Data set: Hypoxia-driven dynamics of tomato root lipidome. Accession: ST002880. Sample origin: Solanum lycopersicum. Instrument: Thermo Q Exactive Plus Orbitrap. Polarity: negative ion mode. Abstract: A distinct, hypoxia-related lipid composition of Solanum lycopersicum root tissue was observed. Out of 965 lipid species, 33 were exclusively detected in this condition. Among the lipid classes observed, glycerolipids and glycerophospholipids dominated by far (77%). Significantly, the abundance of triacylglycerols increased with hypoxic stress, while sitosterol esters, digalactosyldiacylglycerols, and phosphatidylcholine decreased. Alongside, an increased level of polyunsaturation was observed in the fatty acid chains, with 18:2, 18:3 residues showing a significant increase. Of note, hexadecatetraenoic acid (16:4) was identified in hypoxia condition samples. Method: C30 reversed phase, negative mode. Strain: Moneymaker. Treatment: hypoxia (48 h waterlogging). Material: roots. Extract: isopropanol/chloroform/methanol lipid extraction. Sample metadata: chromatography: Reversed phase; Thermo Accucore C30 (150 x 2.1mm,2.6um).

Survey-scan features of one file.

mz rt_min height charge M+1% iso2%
112.9977 17.23 7.1e4 - - -
801.5738 17.25 1.1e5 - - -
794.5709 17.25 1.0e5 1 49 -
112.9446 17.28 1.3e5 - - -
158.9809 17.31 1.2e5 - - -
160.9345 17.31 9.9e4 - - -
113.9876 17.33 6.1e5 - - -
437.2058 17.33 1.2e5 - - -
116.9233 17.33 9.1e4 - - -
119.9334 17.33 6.0e4 - - -
117.9178 17.36 5.7e5 - - -
117.9237 17.39 1.6e5 - - -
217.8536 17.39 7.1e4 - - -
114.9327 17.41 6.0e5 - - -
535.4160 17.41 4.1e5 1 37 -
130.9278 17.41 3.4e5 - - -
158.9814 17.41 1.3e5 - - -
115.9152 17.41 1.2e5 - - -
113.0245 17.41 9.5e4 - - -
115.9611 17.41 8.6e4 - - -
547.3620 17.41 7.4e4 - - -
256.9064 17.44 2.2e5 - - -
198.8638 17.44 1.1e5 - - -
101.9400 17.44 1.1e5 - - -
827.5903 17.47 2.9e5 1 55 13
201.8585 17.47 2.3e5 - - -
763.5500 17.47 1.7e5 1 36 -
332.8553 17.47 8.1e4 - - -
100.9245 17.49 4.8e5 - - -
134.9206 17.49 2.2e5 - - -
113.0232 17.49 1.9e5 - - -
115.9235 17.49 1.2e5 - - -
159.0406 17.49 9.5e4 - - -
135.8937 17.49 9.1e4 - - -
115.9598 17.49 8.9e4 - - -
242.9057 17.49 8.1e4 - - -
303.8986 17.52 2.4e5 1 32 -
333.8560 17.52 1.6e5 - - -
115.9405 17.52 8.8e4 - - -
206.9722 17.52 8.6e4 - - -
144.9302 17.52 6.3e4 - - -
114.9328 17.55 6.1e5 - - -
199.8505 17.55 3.2e5 - - -
439.4158 17.55 6.5e4 - - -
112.9977 17.57 8.7e4 - - -
159.9818 17.57 6.3e4 - - -
116.9682 17.57 5.9e4 - - -
145.9301 17.60 4.3e5 - - -
226.9782 17.60 3.2e5 1 9 -
260.8991 17.60 1.2e5 - - -
335.8562 17.60 1.1e5 - - -
629.1267 17.60 7.7e4 1 65 -
189.9204 17.63 5.6e5 - - -
259.9007 17.63 4.0e5 1 9 -
336.8558 17.63 2.4e5 1 14 40
112.9803 17.63 1.8e5 - - -
334.8548 17.63 1.4e5 - - -
274.8960 17.63 1.2e5 - - -
330.8571 17.63 1.2e5 - - -
417.8760 17.63 9.2e4 1 37 -
206.8828 17.63 7.4e4 - - -
158.8922 17.63 7.2e4 - - -
798.5662 17.63 6.1e4 - - -
100.9447 17.63 6.1e4 - - -
128.9273 17.65 1.7e5 - - -
158.9676 17.65 1.3e5 - - -
118.9315 17.65 1.2e5 - - -
157.9000 17.65 1.1e5 - - -
202.8568 17.65 6.0e4 - - -
756.5554 17.68 5.4e5 1 46 15
471.3845 17.68 4.5e5 1 34 -
130.9278 17.68 3.5e5 - - -
160.9901 17.71 1.4e5 - - -
806.5925 17.71 1.1e5 1 54 -
598.1914 17.71 7.6e4 - - -
583.1366 17.73 9.6e4 - - -
681.4376 17.73 7.7e4 - - -
127.0388 17.73 7.7e4 - - -
966.6450 17.73 7.1e4 - - -
727.4436 17.73 6.9e4 1 46 -
112.9457 17.76 1.2e5 - - -
115.8793 17.76 8.2e4 - - -
965.6425 17.76 7.2e4 - - -
158.9102 17.76 6.9e4 - - -
114.9328 17.81 5.6e5 - - -
115.9234 17.81 1.3e5 - - -
744.5559 17.81 1.2e5 1 50 -
144.9282 17.81 6.8e4 - - -
112.9907 17.81 6.6e4 - - -
115.9610 17.84 7.8e4 - - -
332.8269 17.84 7.3e4 - - -
113.0241 17.87 1.5e5 - - -
827.5907 17.87 1.3e5 - - -
551.1991 17.92 1.3e5 1 31 -
146.9223 17.95 3.0e5 - - -
597.1889 17.95 2.3e5 - - -
248.9604 17.97 7.4e4 - - -
991.6582 18.00 1.8e5 1 44 -
858.6239 18.00 1.1e5 1 57 -
112.9978 18.00 8.1e4 - - -
756.5555 18.03 1.7e5 1 47 -
115.9154 18.03 8.3e4 - - -
112.9803 18.05 1.8e5 - - -
722.5556 18.05 1.3e5 1 44 -
158.8921 18.05 7.1e4 - - -
654.5686 18.08 1.6e5 1 50 -
146.9220 18.11 3.3e5 - - -
274.8960 18.11 1.2e5 - - -
114.9327 18.13 6.1e5 - - -
201.8585 18.13 2.8e5 - - -
147.9201 18.13 2.3e5 - - -
158.9679 18.13 1.4e5 - - -
384.2629 18.13 1.2e5 - - -
132.8990 18.13 7.9e4 - - -
259.9007 18.16 5.0e5 1 7 -
136.8905 18.16 4.6e5 - - -
974.6245 18.16 4.3e5 1 69 26
256.9064 18.16 2.0e5 - - -
681.5121 18.16 1.9e5 1 39 -
198.8638 18.16 1.5e5 - - -
260.8991 18.16 1.4e5 - - -
928.6346 18.16 1.0e5 - - -
736.4237 18.16 7.8e4 1 47 -
637.5055 18.16 7.7e4 - - -
862.6537 18.19 2.0e5 - - -
135.8936 18.19 1.5e5 - - -
104.1723 18.19 1.1e5 - - -
340.8597 18.19 8.9e4 - - -
294.1795 18.19 8.3e4 - - -
104.2837 18.19 8.2e4 - - -
212.8491 18.19 7.2e4 - - -
202.8568 18.19 6.7e4 - - -
467.4469 18.19 5.9e4 - - -
814.6416 18.22 8.2e4 1 52 -
798.6023 18.22 7.2e4 - - -
150.8885 18.22 6.2e4 - - -
112.9977 18.24 1.0e5 - - -
116.9234 18.24 7.1e4 - - -
922.6393 18.27 1.6e5 1 37 -
115.9153 18.27 1.1e5 - - -
158.9815 18.30 1.4e5 - - -
158.9679 18.30 1.4e5 - - -
144.9786 18.30 6.1e4 - - -
932.6755 18.32 4.2e5 1 60 14
714.5081 18.32 1.3e5 1 51 -
115.9152 18.32 1.1e5 - - -
798.5563 18.32 6.8e4 1 63 -
112.9807 18.35 2.0e5 - - -
116.9228 18.35 7.1e4 - - -
114.9327 18.38 6.1e5 - - -
144.9587 18.38 1.2e5 - - -
112.9976 18.38 8.7e4 - - -
332.8554 18.38 8.0e4 - - -
144.9172 18.38 6.5e4 - - -
146.9380 18.40 9.0e4 - - -
257.9084 18.40 8.8e4 - - -
684.5790 18.40 7.3e4 - - -
117.9178 18.43 5.4e5 - - -
113.0232 18.43 2.0e5 - - -
870.6229 18.43 1.1e5 1 63 -
144.9282 18.43 7.3e4 - - -
158.8921 18.43 6.9e4 - - -
190.9205 18.43 6.6e4 - - -
304.8990 18.43 6.4e4 - - -
100.9246 18.46 4.9e5 - - -
130.9278 18.46 3.4e5 - - -
213.9103 18.46 2.3e5 - - -
115.9151 18.46 1.4e5 - - -
160.9345 18.46 1.0e5 - - -
583.1365 18.46 9.1e4 - - -
144.9162 18.46 8.9e4 - - -
199.8505 18.48 2.8e5 - - -
112.9802 18.48 2.0e5 - - -
101.9227 18.48 1.6e5 - - -
333.8561 18.48 1.4e5 - - -
156.8939 18.48 1.4e5 - - -
828.5767 18.51 5.8e5 1 59 16
461.4004 18.51 5.3e5 1 35 8
842.5857 18.51 1.8e5 1 37 -
575.3936 18.51 1.2e5 1 35 -
101.9400 18.51 1.1e5 - - -
499.3799 18.51 8.7e4 - - -
629.1267 18.51 8.5e4 1 45 -
417.8761 18.51 7.5e4 - - -
820.6084 18.51 6.5e4 - - -
332.8268 18.51 6.3e4 - - -
127.0388 18.54 8.8e4 - - -
180.9726 18.56 8.6e4 - - -
782.5708 18.59 1.2e5 1 43 -
112.9896 18.67 8.7e4 - - -
342.8551 18.70 2.0e5 - - -
515.4468 18.70 1.1e5 1 35 -
709.5623 18.70 7.2e4 1 43 -
846.6235 18.75 2.5e5 1 51 15
906.6445 18.75 1.2e5 1 33 -
958.6291 18.75 6.7e4 1 68 -
844.6523 18.78 3.1e5 1 51 14
996.7068 18.78 1.2e5 1 50 32
343.8527 18.78 7.5e4 - - -
248.9603 18.78 7.3e4 - - -
115.9612 18.78 6.3e4 - - -
609.5579 18.80 2.9e5 1 41 13
158.9813 18.80 1.4e5 - - -
115.9246 18.80 1.1e5 - - -
144.9283 18.80 6.5e4 - - -
117.9178 18.83 5.9e5 - - -
199.8505 18.83 2.8e5 - - -
118.9352 18.83 2.1e5 1 12 -
723.5355 18.83 1.6e5 1 52 -
145.9256 18.83 1.6e5 - - -
677.5448 18.83 1.1e5 1 50 -
338.8577 18.83 1.1e5 - - -
198.8638 18.83 1.0e5 - - -
112.9977 18.83 7.9e4 - - -
200.8507 18.83 6.9e4 - - -
304.8989 18.83 6.6e4 - - -
128.9273 18.86 1.5e5 - - -
811.5192 18.86 1.4e5 1 70 -
119.9230 18.86 9.5e4 - - -
158.8921 18.86 8.5e4 - - -
417.8761 18.86 7.1e4 1 33 -
116.8855 18.86 5.9e4 - - -
765.5290 18.88 4.0e5 1 48 11
874.6631 18.91 4.6e5 1 52 17
112.9801 18.94 2.0e5 - - -
144.9162 18.94 7.6e4 - - -
259.9007 18.96 3.9e5 - - -
782.5709 18.96 3.4e5 1 48 15
136.8905 18.96 2.5e5 - - -
201.8585 18.96 2.2e5 - - -
158.9678 18.96 1.4e5 - - -
274.8960 18.96 1.2e5 - - -
260.8992 18.96 1.1e5 - - -
135.8936 18.96 1.1e5 - - -
242.9057 18.96 6.8e4 - - -
649.5211 18.96 5.9e4 - - -
481.4265 18.99 8.6e4 - - -
816.5768 19.02 6.9e4 1 53 -
256.9064 19.04 1.7e5 - - -
946.6911 19.04 8.5e4 1 95 -
202.8568 19.04 6.0e4 - - -
158.9689 19.07 1.4e5 - - -
172.0971 19.07 7.3e4 - - -
796.6317 19.07 6.2e4 - - -
529.4630 19.10 2.2e5 1 55 -
117.9237 19.10 1.5e5 - - -
115.9237 19.10 1.2e5 - - -
112.9977 19.10 8.8e4 - - -
495.3151 19.10 8.2e4 - - -
956.6138 19.13 1.5e5 1 66 29
796.5867 19.13 1.2e5 1 75 -
116.9238 19.13 1.1e5 - - -
540.3129 19.13 1.0e5 1 34 -
656.5847 19.13 8.5e4 - - -
910.6241 19.13 6.6e4 1 70 -
114.9327 19.15 5.4e5 - - -
176.9124 19.15 1.7e5 - - -
130.9278 19.18 2.7e5 - - -
157.9000 19.20 1.2e5 - - -
158.8921 19.20 6.8e4 - - -
643.1789 19.23 3.5e5 1 57 20
597.1890 19.23 2.8e5 - - -
919.5004 19.23 6.4e4 1 73 -
158.0813 19.23 6.4e4 - - -
668.5841 19.29 1.4e5 1 43 -
782.5615 19.29 1.1e5 1 59 -
737.5753 19.29 6.2e4 - - -
736.5720 19.31 7.7e4 - - -
158.9815 19.37 1.5e5 - - -
112.9457 19.37 9.9e4 - - -
629.1269 19.37 9.0e4 - - -
758.5711 19.37 8.2e4 1 44 -
115.8793 19.37 7.6e4 - - -
158.8921 19.37 7.1e4 - - -
158.9101 19.37 7.0e4 - - -
144.9283 19.37 6.2e4 - - -
115.9151 19.39 1.1e5 - - -
115.9405 19.39 9.1e4 - - -
112.9977 19.39 8.4e4 - - -
117.9178 19.42 5.2e5 - - -
100.9246 19.42 4.6e5 - - -
130.9278 19.42 3.0e5 - - -
868.6087 19.42 7.4e4 1 57 -
114.9327 19.45 5.5e5 - - -
854.5920 19.45 5.0e5 1 53 15
874.6635 19.45 3.5e5 1 57 16
872.6383 19.45 1.2e5 1 44 -
481.4263 19.45 7.6e4 - - -
112.9802 19.47 1.8e5 - - -
127.0388 19.47 7.7e4 - - -
144.9162 19.47 7.3e4 - - -
884.6393 19.55 4.8e5 1 50 16
112.9977 19.55 9.2e4 - - -
529.4628 19.58 2.2e5 1 36 -
652.5870 19.58 2.0e5 1 50 14
798.5199 19.58 1.5e5 1 59 35
810.5774 19.58 9.0e4 1 52 -
688.5656 19.61 8.9e4 - - -
127.0388 19.61 8.8e4 - - -
176.9125 19.63 1.8e5 - - -
162.8925 19.66 2.0e5 - - -
158.9102 19.69 6.0e4 - - -
112.9459 19.71 1.2e5 - - -
112.9802 19.74 1.8e5 - - -
112.9977 19.74 8.1e4 - - -
115.9610 19.74 7.6e4 - - -
159.8929 19.77 1.3e5 - - -
116.0340 19.77 1.2e5 - - -
115.9155 19.77 1.1e5 - - -
164.8945 19.77 9.1e4 - - -
872.6392 19.79 4.6e5 1 51 23
158.9676 19.79 1.3e5 - - -
160.9345 19.82 9.9e4 - - -
856.6525 19.87 2.2e5 1 42 -
112.9907 19.87 6.0e4 - - -
826.5975 19.90 1.1e5 1 58 -
186.8873 19.90 8.0e4 - - -
144.9170 19.90 6.2e4 - - -
112.9803 19.93 2.0e5 - - -
100.9245 19.95 4.5e5 - - -
130.9278 19.95 3.3e5 - - -
341.8575 19.95 1.7e5 - - -
858.6662 19.95 9.8e4 1 70 -
216.8792 19.98 2.4e5 - - -
102.9306 19.98 1.9e5 - - -
148.9177 19.98 1.8e5 - - -
260.8991 19.98 1.1e5 - - -
115.9234 19.98 1.1e5 - - -
116.9232 19.98 7.2e4 - - -
158.8921 19.98 6.9e4 - - -
144.9162 19.98 6.3e4 - - -
210.8482 19.98 6.2e4 - - -
998.7223 20.01 3.2e5 1 65 -
112.9447 20.01 1.4e5 - - -
330.8571 20.01 1.3e5 - - -
158.9814 20.01 1.3e5 - - -
113.0246 20.01 7.5e4 - - -
144.9282 20.01 6.3e4 - - -
784.5865 20.03 4.4e5 1 60 17
159.0416 20.03 6.3e4 - - -
115.9150 20.06 1.1e5 - - -
115.9236 20.09 1.1e5 - - -
111.0074 20.09 6.5e4 - - -
723.5776 20.09 6.3e4 1 56 -
112.9875 20.14 1.6e5 - - -
228.9055 20.19 1.7e5 - - -
467.4469 20.19 8.2e4 - - -
112.9977 20.19 8.1e4 - - -
645.1816 20.19 6.1e4 - - -
190.8876 20.22 1.6e5 - - -
157.9000 20.22 1.4e5 - - -
210.9159 20.22 1.3e5 - - -
188.8871 20.22 1.2e5 - - -
226.9782 20.25 3.5e5 - - -
333.8561 20.25 1.6e5 - - -
274.8959 20.25 1.3e5 - - -
335.8561 20.25 1.2e5 - - -
187.8881 20.25 1.1e5 - - -
767.5844 20.25 9.9e4 1 67 -
242.9057 20.25 9.1e4 - - -
332.8552 20.25 8.6e4 - - -
189.8883 20.25 8.3e4 - - -
927.5672 20.25 8.2e4 - - -
881.5764 20.25 7.1e4 1 64 -
214.9088 20.25 6.6e4 - - -
220.8771 20.28 3.0e5 - - -
336.8558 20.28 2.6e5 1 16 41
219.8782 20.28 2.5e5 - - -
256.9064 20.28 1.8e5 - - -
112.9802 20.28 1.8e5 - - -
334.8548 20.28 1.8e5 - - -
218.8775 20.28 1.6e5 - - -
198.8638 20.28 1.1e5 - - -
856.6522 20.28 1.1e5 1 54 -
332.8267 20.28 8.5e4 - - -
248.9603 20.28 8.3e4 - - -
417.8760 20.28 6.4e4 - - -
860.6392 20.30 2.7e5 1 53 -
212.8491 20.30 8.2e4 - - -
183.8972 20.30 6.8e4 - - -
826.5879 20.33 2.5e5 1 65 25
222.8778 20.36 3.9e5 - - -
712.6103 20.36 3.2e5 1 42 11
780.5977 20.36 2.0e5 1 61 10
112.9809 20.36 1.6e5 - - -
160.8917 20.41 1.6e5 - - -
184.8890 20.41 1.4e5 - - -
116.9315 20.41 9.4e4 - - -
152.0342 20.41 8.1e4 - - -
146.9302 20.41 6.4e4 - - -
131.9144 20.44 2.7e5 - - -
112.9458 20.44 9.4e4 - - -
158.8922 20.44 7.6e4 - - -
100.9245 20.46 5.4e5 - - -
144.9163 20.46 6.8e4 - - -
117.9178 20.49 5.6e5 - - -
118.9255 20.49 3.9e5 - - -
160.9174 20.49 3.7e5 - - -
130.9278 20.49 3.4e5 - - -
794.5826 20.49 8.6e4 - - -
